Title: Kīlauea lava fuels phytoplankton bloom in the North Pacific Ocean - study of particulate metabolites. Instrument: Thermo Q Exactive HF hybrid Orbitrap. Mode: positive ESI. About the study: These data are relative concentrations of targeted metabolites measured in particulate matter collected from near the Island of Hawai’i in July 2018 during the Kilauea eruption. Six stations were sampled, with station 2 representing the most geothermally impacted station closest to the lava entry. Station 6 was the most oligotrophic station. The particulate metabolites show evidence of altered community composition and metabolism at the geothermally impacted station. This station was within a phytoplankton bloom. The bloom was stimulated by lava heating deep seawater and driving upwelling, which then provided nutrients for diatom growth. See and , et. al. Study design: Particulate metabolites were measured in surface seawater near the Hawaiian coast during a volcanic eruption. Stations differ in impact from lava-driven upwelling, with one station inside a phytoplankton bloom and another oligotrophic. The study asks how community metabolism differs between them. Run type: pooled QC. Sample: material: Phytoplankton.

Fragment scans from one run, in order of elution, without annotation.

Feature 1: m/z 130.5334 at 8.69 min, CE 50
78.9976 132
97.0080 999
120.0237 262

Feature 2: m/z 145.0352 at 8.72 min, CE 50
62.9297 363
103.9559 48
121.9663 999
122.0194 137

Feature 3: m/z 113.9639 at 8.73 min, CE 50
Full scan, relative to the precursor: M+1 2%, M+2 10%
71.9409 41
72.9378 999
90.9482 387
96.0812 50
108.9586 62
113.9639 162

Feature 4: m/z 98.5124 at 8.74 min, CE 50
56.9655 999

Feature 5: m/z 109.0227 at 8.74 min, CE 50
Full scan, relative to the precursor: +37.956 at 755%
55.9619 64
63.0003 107
67.0550 120
77.0017 87
85.0074 428
86.0069 999
95.0121 174

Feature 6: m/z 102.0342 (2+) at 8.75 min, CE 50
56.9655 999
58.5053 109
59.0612 78
60.9584 49
67.5106 285
70.0132 145
76.5157 168
79.0184 792
88.0237 745
90.5264 58
97.0287 43
99.5315 67

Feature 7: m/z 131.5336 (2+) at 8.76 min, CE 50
58.3674 41
71.9300 60
78.9976 61
89.9403 61
90.9038 184
97.0079 181
99.0037 430
107.9506 76
122.0193 999
125.9611 102
145.0353 43
148.9770 75
150.0140 127
219.0203 334

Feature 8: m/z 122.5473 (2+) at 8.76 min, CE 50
51.2922 111
56.6652 122
58.0645 120
78.0161 132
79.0185 131
82.0143 294
88.0239 152
96.9938 133
99.4625 123
100.0248 999
108.3970 132
111.6460 119
116.6082 111
118.0351 281
119.1312 138
119.8717 129
119.8901 122
148.5413 112
151.7737 112
168.9075 122
177.9682 126
220.4524 107
221.2571 777
222.7162 133
227.7762 136

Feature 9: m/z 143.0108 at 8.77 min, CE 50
56.9429 278
59.9310 92
60.9512 69
60.9584 85
72.9377 233
78.9977 106
90.9481 105
95.0496 73
97.0080 440
102.0133 48
113.9639 297
118.9676 353
119.9878 78
120.0238 999
127.0185 67
131.9744 177
137.9983 85

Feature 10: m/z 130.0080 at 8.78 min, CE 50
78.9976 167
88.9531 71
97.0081 999
120.0238 261

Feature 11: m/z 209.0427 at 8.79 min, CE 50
56.9655 42
57.0706 175
84.9603 999
102.9706 160
120.9812 54
125.9865 46
149.0597 75

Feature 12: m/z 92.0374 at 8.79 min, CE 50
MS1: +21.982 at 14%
52.0190 999
65.0267 120

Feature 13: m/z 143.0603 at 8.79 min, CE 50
56.9429 155
59.9310 98
60.9584 64
72.9378 238
78.9976 62
90.9482 97
95.0495 61
97.0080 352
113.9640 252
118.9674 294
119.9880 68
120.0237 999
127.0186 72
131.9743 115
137.9984 87

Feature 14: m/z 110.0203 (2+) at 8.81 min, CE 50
77.9993 64
86.0069 68
87.0046 999
96.0097 186
98.5124 133
113.9639 240
131.9743 124

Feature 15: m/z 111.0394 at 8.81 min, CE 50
77.9993 57
87.0046 999
88.0047 105
96.0098 190
97.0099 82

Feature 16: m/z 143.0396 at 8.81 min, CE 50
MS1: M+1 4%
56.9430 222
59.9310 63
60.9514 56
60.9584 88
72.9377 196
78.9976 101
90.9481 74
97.0080 396
113.9641 228
118.9675 259
119.9879 73
120.0238 999
123.8458 48
127.0184 62
131.9743 128
137.9982 82
143.0396 48

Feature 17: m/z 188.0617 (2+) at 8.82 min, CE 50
55.9351 144
56.9655 60
57.0706 377
88.0220 72
90.9482 59
104.9079 44
105.9350 52
118.9677 41
119.9752 40
123.9457 42
123.9645 66
134.5117 49
140.9512 52
146.0196 45
153.9558 56
213.9846 89
221.5054 162
231.9949 946
250.0055 999
255.0112 102
268.0171 47
273.0213 58

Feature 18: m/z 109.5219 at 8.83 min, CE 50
77.9992 59
86.0069 211
87.0045 999
96.0097 175

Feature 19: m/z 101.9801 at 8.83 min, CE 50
56.9655 999
59.0611 110
70.0132 93
79.0185 760
88.0237 723
97.0289 49

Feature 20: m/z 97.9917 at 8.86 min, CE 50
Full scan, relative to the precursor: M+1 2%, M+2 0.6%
56.9655 999

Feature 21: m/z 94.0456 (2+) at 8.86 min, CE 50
71.0298 999
80.0350 273
82.5377 157

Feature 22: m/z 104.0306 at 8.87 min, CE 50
58.0658 932
58.9615 109
60.0815 119
60.9584 350
62.9297 999
73.9812 58
74.0674 62
78.9976 103
80.0165 95
81.0148 275
97.0081 196

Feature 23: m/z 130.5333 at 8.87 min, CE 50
78.9976 146
88.9532 55
97.0080 999
120.0238 251

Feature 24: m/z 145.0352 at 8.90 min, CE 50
62.9297 338
103.9559 45
121.9663 999
122.0194 134

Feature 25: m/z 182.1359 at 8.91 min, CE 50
54.9478 57
56.9655 377
57.9356 78
58.9541 171
61.0111 291
62.9905 57
70.9426 90
75.0266 450
77.0060 91
79.0216 411
93.0371 921
94.0324 100
95.0165 133
95.0495 89
96.9723 106
99.9804 105
102.0374 60
107.0527 208
111.9687 443
112.0579 229
112.9671 132
116.0529 102
116.9722 470
117.9907 945
121.0683 297
126.0736 85
129.9790 155
130.0684 145
134.0904 115
136.0011 999
140.0890 67
141.0064 75
144.0839 66
149.0993 110
158.0995 94
159.0170 65

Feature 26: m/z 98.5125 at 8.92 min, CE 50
56.9655 999

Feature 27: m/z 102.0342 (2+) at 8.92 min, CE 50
56.9655 987
58.5053 105
59.0611 105
60.9584 46
67.5105 243
70.0133 154
76.5157 173
79.0185 999
88.0237 537
90.5262 87
97.0288 50
99.5316 57

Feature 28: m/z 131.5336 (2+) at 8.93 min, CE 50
67.4864 47
71.9299 72
72.8267 41
72.9378 55
78.7500 45
80.3913 52
89.9406 81
90.9037 181
97.0080 248
99.0037 623
107.9506 133
111.5630 42
122.0194 999
125.9612 121
145.0354 55
148.9769 110
150.0141 108
175.0263 56
191.9859 43
195.5537 53
222.6533 166
222.6655 82
222.6756 61
228.4313 44

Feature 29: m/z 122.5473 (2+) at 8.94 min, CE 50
52.8414 95
58.5939 101
60.3546 93
70.5248 91
71.3172 94
71.4282 93
73.6132 115
77.6143 104
79.0186 136
82.0144 218
87.6946 111
100.0248 999
118.0353 272
141.0506 124
141.7157 105
141.9270 98
145.6584 105
152.2628 98
155.3906 102
191.8674 105
220.7035 735
227.0693 104

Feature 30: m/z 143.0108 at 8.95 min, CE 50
56.9429 139
59.9310 92
60.9584 58
72.9378 211
74.9535 41
78.9977 67
90.9481 82
97.0080 415
113.9640 252
118.9676 210
119.9877 71
120.0238 999
127.0186 80
131.9742 124
137.9981 78

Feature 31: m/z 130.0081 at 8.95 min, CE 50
78.9977 153
88.9531 58
97.0081 999
120.0238 257

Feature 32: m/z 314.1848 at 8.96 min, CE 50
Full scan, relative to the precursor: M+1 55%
134.0902 447
135.0966 999
146.0903 229
164.1009 473
165.1069 81
192.0954 171
193.1016 42

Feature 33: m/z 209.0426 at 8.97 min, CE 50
57.0706 192
84.9603 999
102.9707 188
125.9861 50
149.0596 88

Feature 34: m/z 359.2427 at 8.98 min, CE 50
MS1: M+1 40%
71.8871 359
74.9315 712
80.9484 742
126.8659 412
128.9339 420
135.0966 999
164.1009 505
195.8948 449
235.2921 532
259.0788 402
294.7561 408

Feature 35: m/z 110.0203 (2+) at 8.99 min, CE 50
77.9993 54
86.0070 56
87.0046 999
96.0098 146
98.5124 140
113.9639 234
131.9743 127

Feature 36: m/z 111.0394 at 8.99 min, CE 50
77.9993 73
87.0046 999
88.0047 98
96.0098 180
97.0099 95

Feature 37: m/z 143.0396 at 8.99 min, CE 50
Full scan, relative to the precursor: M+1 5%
56.9430 160
59.9309 74
60.9584 113
72.9377 207
78.9976 74
90.9482 102
97.0080 460
113.9638 245
118.9676 225
119.9879 57
120.0238 999
127.0184 108
131.9744 103
137.9979 69

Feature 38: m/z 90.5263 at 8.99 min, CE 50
56.9655 999
72.0814 678
82.0472 460
88.0238 406
88.8643 387

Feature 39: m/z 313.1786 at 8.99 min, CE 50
101.9418 82
133.0843 142
134.0902 999
135.0970 292
145.0841 135
146.0906 118
162.1077 90
163.0949 96
164.1015 332
192.0963 157
254.1653 114
263.2852 89
271.3126 83
303.0298 102
313.1788 93

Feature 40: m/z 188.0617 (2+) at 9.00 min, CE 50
55.9351 120
57.0706 366
88.0221 67
90.9482 49
104.9082 42
105.9351 54
118.9678 47
134.5119 93
136.9535 42
140.9516 44
146.0902 79
153.9559 47
213.9851 57
221.4966 88
221.5093 53
231.9949 790
250.0056 999
255.0112 94
268.0164 41
273.0214 45
